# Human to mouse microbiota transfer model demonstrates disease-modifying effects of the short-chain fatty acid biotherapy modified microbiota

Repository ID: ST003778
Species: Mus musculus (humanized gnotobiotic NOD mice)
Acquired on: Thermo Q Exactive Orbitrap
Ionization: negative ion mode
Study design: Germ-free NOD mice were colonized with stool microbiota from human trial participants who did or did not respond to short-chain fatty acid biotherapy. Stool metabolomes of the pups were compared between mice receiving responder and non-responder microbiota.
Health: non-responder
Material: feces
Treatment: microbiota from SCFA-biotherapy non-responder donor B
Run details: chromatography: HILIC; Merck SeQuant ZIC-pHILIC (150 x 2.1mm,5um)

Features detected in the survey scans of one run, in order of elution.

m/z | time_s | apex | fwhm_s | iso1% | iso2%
220.0741 | 551 | 2.9e5 | 14 | - | -
344.1821 | 551 | 2.6e5 | 16 | - | -
297.0360 | 551 | 2.5e5 | 7 | - | -
287.0931 | 551 | 2.4e5 | 10 | - | -
191.0559 | 552 | 2.4e6 | 27 | - | -
213.0404 | 552 | 9.6e5 | 54 | - | -
268.0589 | 552 | 4.1e5 | 15 | - | -
537.1237 | 552 | 4.1e5 | 17 | - | -
413.1556 | 552 | 3.9e5 | 14 | - | -
263.0342 | 552 | 3.6e5 | 13 | - | -
153.0560 | 552 | 3.3e5 | 45 | - | -
258.0614 | 552 | 2.9e5 | 19 | - | -
151.0398 | 553 | 5.6e5 | 21 | - | -
291.0540 | 553 | 5.5e5 | 16 | - | -
267.1350 | 553 | 4.8e5 | 32 | - | -
349.1398 | 553 | 3.4e5 | 36 | - | -
286.1291 | 553 | 2.6e5 | 21 | - | -
307.0497 | 553 | 1.2e6 | 16 | - | -
380.1344 | 553 | 2.5e5 | 22 | - | -
191.0018 | 554 | 1.6e6 | 14 | - | -
222.0778 | 554 | 6.2e5 | 24 | - | -
284.1259 | 554 | 4.3e5 | 15 | - | -
458.1078 | 554 | 2.4e5 | 9 | - | -
216.0775 | 555 | 2.9e5 | 14 | - | -
97.0293 | 555 | 2.5e5 | 23 | - | -
197.1182 | 555 | 2.5e5 | 23 | - | -
236.1037 | 556 | 1.5e6 | 17 | - | -
238.0831 | 556 | 1.4e6 | 23 | - | -
182.0458 | 556 | 1.3e6 | 18 | - | -
251.0229 | 556 | 7.4e5 | 16 | - | -
204.0333 | 556 | 4.7e5 | 30 | - | -
167.0018 | 556 | 4.1e5 | 16 | - | -
500.3081 | 556 | 3.0e5 | 18 | - | -
174.0559 | 556 | 3.0e5 | 14 | - | -
358.1977 | 556 | 3.0e5 | 58 | - | -
405.0940 | 556 | 2.6e5 | 8 | - | -
134.0471 | 557 | 1.4e6 | 20 | - | -
339.0717 | 557 | 3.4e5 | 54 | - | -
228.0512 | 557 | 3.0e5 | 24 | - | -
243.0175 | 557 | 3.0e5 | 59 | - | -
306.0984 | 557 | 2.7e5 | 10 | - | -
368.1347 | 557 | 2.7e5 | 13 | - | -
377.1560 | 557 | 2.6e5 | 4 | - | -
313.1397 | 557 | 2.5e5 | 6 | - | -
184.0614 | 558 | 2.0e6 | 22 | - | -
223.0635 | 558 | 1.2e6 | 30 | - | -
248.0564 | 558 | 6.0e5 | 20 | - | -
369.0491 | 558 | 5.2e5 | 17 | - | -
210.0406 | 559 | 1.2e6 | 15 | - | -
239.1033 | 559 | 7.9e5 | 18 | - | -
222.9737 | 559 | 4.7e5 | 14 | - | -
190.0177 | 560 | 1.8e6 | 21 | - | -
191.0824 | 560 | 5.7e5 | 18 | - | -
356.1337 | 560 | 3.2e5 | 19 | - | -
237.0875 | 560 | 2.5e5 | 13 | - | -
251.0781 | 561 | 2.5e6 | 15 | - | -
371.2181 | 561 | 1.0e6 | 68 | - | -
331.1190 | 561 | 6.1e5 | 26 | - | -
390.0493 | 561 | 5.0e5 | 14 | - | -
173.0930 | 561 | 4.3e5 | 35 | - | -
385.2561 | 561 | 3.5e5 | 25 | - | -
185.0648 | 561 | 2.6e5 | 13 | - | -
303.1079 | 561 | 2.5e5 | 5 | - | -
337.0929 | 561 | 2.4e5 | 7 | - | -
216.0508 | 562 | 1.5e6 | 39 | - | -
195.0773 | 562 | 8.9e5 | 33 | - | -
370.1131 | 562 | 6.8e5 | 28 | - | -
166.0177 | 562 | 4.4e5 | 15 | - | -
329.1352 | 562 | 3.3e5 | 40 | - | -
253.1306 | 562 | 2.4e5 | 13 | - | -
131.0348 | 563 | 7.2e5 | 25 | - | -
381.1305 | 563 | 3.9e5 | 32 | - | -
160.0613 | 564 | 1.6e6 | 40 | - | -
273.0615 | 564 | 1.6e6 | 27 | - | -
150.0558 | 564 | 1.2e6 | 24 | - | -
121.0582 | 564 | 9.5e5 | 15 | - | -
116.0715 | 564 | 9.0e5 | 18 | - | -
282.0613 | 564 | 3.3e5 | 19 | - | -
87.0450 | 564 | 2.7e5 | 35 | - | -
367.1501 | 564 | 2.6e5 | 11 | - | -
410.1085 | 564 | 2.4e5 | 6 | - | -
332.0773 | 564 | 2.6e6 | 17 | 22 | -
276.0733 | 564 | 1.5e6 | 17 | - | -
200.0644 | 564 | 1.0e6 | 22 | - | -
399.0816 | 564 | 7.8e5 | 25 | 44 | -
225.0402 | 564 | 7.3e5 | 15 | - | -
159.0773 | 564 | 3.3e5 | 22 | - | -
123.0324 | 564 | 2.7e5 | 20 | - | -
344.1344 | 564 | 2.6e5 | 13 | - | -
323.0438 | 564 | 2.6e5 | 16 | - | -
465.1485 | 564 | 2.4e5 | 11 | - | -
293.0874 | 564 | 2.4e5 | 20 | - | -
121.0293 | 565 | 9.9e5 | 17 | - | -
227.0225 | 565 | 7.3e5 | 15 | - | -
293.0662 | 565 | 2.6e5 | 39 | - | -
229.0826 | 566 | 5.5e5 | 45 | - | -
337.1401 | 566 | 4.9e5 | 97 | - | -
323.1373 | 567 | 1.5e6 | 32 | 22 | -
223.1085 | 567 | 1.4e6 | 21 | - | -
358.1128 | 567 | 7.0e5 | 28 | - | -
241.0828 | 567 | 5.5e5 | 94 | - | -
389.1071 | 567 | 4.6e5 | 43 | - | -
277.0383 | 567 | 4.5e5 | 19 | - | -
402.1384 | 567 | 4.2e5 | 35 | - | -
201.0227 | 567 | 3.2e5 | 12 | - | -
116.9343 | 567 | 2.6e5 | 10 | - | -
254.1144 | 567 | 2.5e5 | 14 | - | -
231.0984 | 567 | 2.4e5 | 15 | - | -
213.0879 | 568 | 1.0e6 | 18 | - | -
144.0664 | 568 | 9.5e5 | 58 | - | -
185.1056 | 568 | 6.0e5 | 25 | - | -
153.0374 | 568 | 5.6e5 | 17 | - | -
240.0278 | 568 | 5.2e5 | 15 | - | -
407.1116 | 568 | 4.5e5 | 31 | - | -
260.0771 | 568 | 4.1e5 | 14 | - | -
345.0982 | 568 | 3.9e5 | 15 | - | -
432.1226 | 568 | 2.6e5 | 15 | - | -
331.1623 | 568 | 2.6e5 | 12 | - | -
204.0510 | 569 | 1.2e6 | 24 | - | -
267.0482 | 569 | 8.1e5 | 20 | - | -
201.0514 | 569 | 7.0e5 | 18 | - | -
387.1409 | 569 | 6.9e5 | 78 | - | -
123.0562 | 569 | 3.7e5 | 17 | - | -
162.0229 | 569 | 3.6e5 | 29 | - | -
392.1455 | 569 | 3.2e5 | 15 | - | -
388.1224 | 569 | 2.8e5 | 16 | - | -
607.1288 | 569 | 2.8e5 | 17 | - | -
246.1426 | 569 | 2.5e5 | 21 | - | -
126.0195 | 570 | 1.7e6 | 15 | - | -
208.0282 | 570 | 1.6e6 | 15 | - | -
123.0450 | 570 | 9.8e5 | 21 | - | -
401.1341 | 570 | 7.8e5 | 20 | - | -
196.0282 | 570 | 4.5e5 | 10 | - | -
262.1112 | 570 | 4.1e5 | 22 | - | -
184.0717 | 570 | 3.6e5 | 17 | - | -
221.0454 | 571 | 1.2e6 | 14 | - | -
186.0487 | 571 | 9.8e5 | 23 | - | -
214.1194 | 571 | 5.3e5 | 16 | - | -
306.0985 | 571 | 4.8e5 | 25 | - | -
198.0228 | 571 | 4.6e5 | 15 | - | -
495.1824 | 571 | 3.6e5 | 12 | - | -
411.1412 | 571 | 2.4e5 | 5 | - | -
164.0577 | 572 | 2.4e6 | 15 | - | -
270.1103 | 572 | 7.1e5 | 27 | - | -
278.0687 | 572 | 5.5e5 | 39 | - | -
315.1208 | 572 | 3.1e5 | 5 | - | -
353.1347 | 572 | 2.6e5 | 15 | - | -
209.0453 | 572 | 2.5e5 | 14 | - | -
359.0974 | 573 | 8.9e5 | 26 | - | -
187.0247 | 573 | 7.8e5 | 15 | - | -
144.1028 | 573 | 7.2e5 | 16 | - | -
357.1188 | 573 | 6.4e5 | 16 | - | -
183.0409 | 573 | 2.9e5 | 17 | - | -
151.0746 | 573 | 2.6e5 | 19 | - | -
183.0659 | 574 | 2.0e6 | 18 | - | -
165.0668 | 574 | 6.0e5 | 41 | - | -
351.1554 | 574 | 5.0e5 | 33 | - | -
291.0719 | 574 | 3.5e5 | 58 | - | -
343.1305 | 574 | 3.4e5 | 14 | - | -
593.1508 | 574 | 3.1e5 | 8 | - | -
405.1387 | 574 | 2.8e5 | 6 | - | -
110.0245 | 574 | 2.6e5 | 10 | - | -
357.2503 | 574 | 7.6e5 | 42 | - | -
276.0505 | 574 | 7.4e5 | 22 | - | -
187.0624 | 574 | 6.2e5 | 4 | - | -
350.1082 | 574 | 5.9e5 | 21 | - | -
164.0478 | 574 | 5.4e5 | 13 | - | -
246.0610 | 574 | 5.3e5 | 15 | - | -
308.1613 | 574 | 4.6e5 | 14 | - | -
229.0978 | 574 | 4.4e5 | 16 | - | -
279.1345 | 574 | 4.0e5 | 11 | - | -
432.1497 | 574 | 3.3e5 | 45 | - | -
395.1452 | 574 | 2.9e5 | 25 | - | -
329.1029 | 575 | 1.5e6 | 16 | - | -
302.0875 | 575 | 9.3e5 | 53 | - | -
178.0177 | 575 | 9.3e5 | 15 | - | -
282.1101 | 575 | 9.2e5 | 50 | - | -
210.0878 | 575 | 3.1e5 | 18 | - | -
293.0335 | 575 | 3.1e5 | 15 | - | -
367.1038 | 575 | 3.0e5 | 13 | - | -
170.0820 | 575 | 2.5e5 | 5 | - | -
209.0543 | 576 | 2.0e6 | 12 | - | -
133.0505 | 576 | 1.7e6 | 32 | - | -
203.1036 | 576 | 9.8e5 | 32 | - | -
180.9811 | 576 | 3.5e5 | 20 | - | -
268.1186 | 576 | 3.3e5 | 5 | - | -
300.0723 | 576 | 3.3e5 | 22 | - | -
108.0453 | 576 | 2.7e5 | 32 | - | -
175.0246 | 577 | 1.9e6 | 16 | - | -
214.0355 | 577 | 5.8e5 | 31 | - | -
305.1604 | 577 | 5.1e5 | 95 | - | -
355.1506 | 577 | 2.8e5 | 16 | - | -
307.1295 | 578 | 1.4e6 | 16 | 22 | -
236.0561 | 578 | 1.0e6 | 22 | - | -
356.1466 | 578 | 5.6e5 | 18 | - | -
249.0979 | 578 | 5.2e5 | 38 | - | -
373.1127 | 578 | 3.7e5 | 81 | - | -
434.1668 | 578 | 2.9e5 | 9 | - | -
372.1881 | 578 | 2.8e5 | 8 | - | -
351.0385 | 578 | 2.4e5 | 9 | - | -
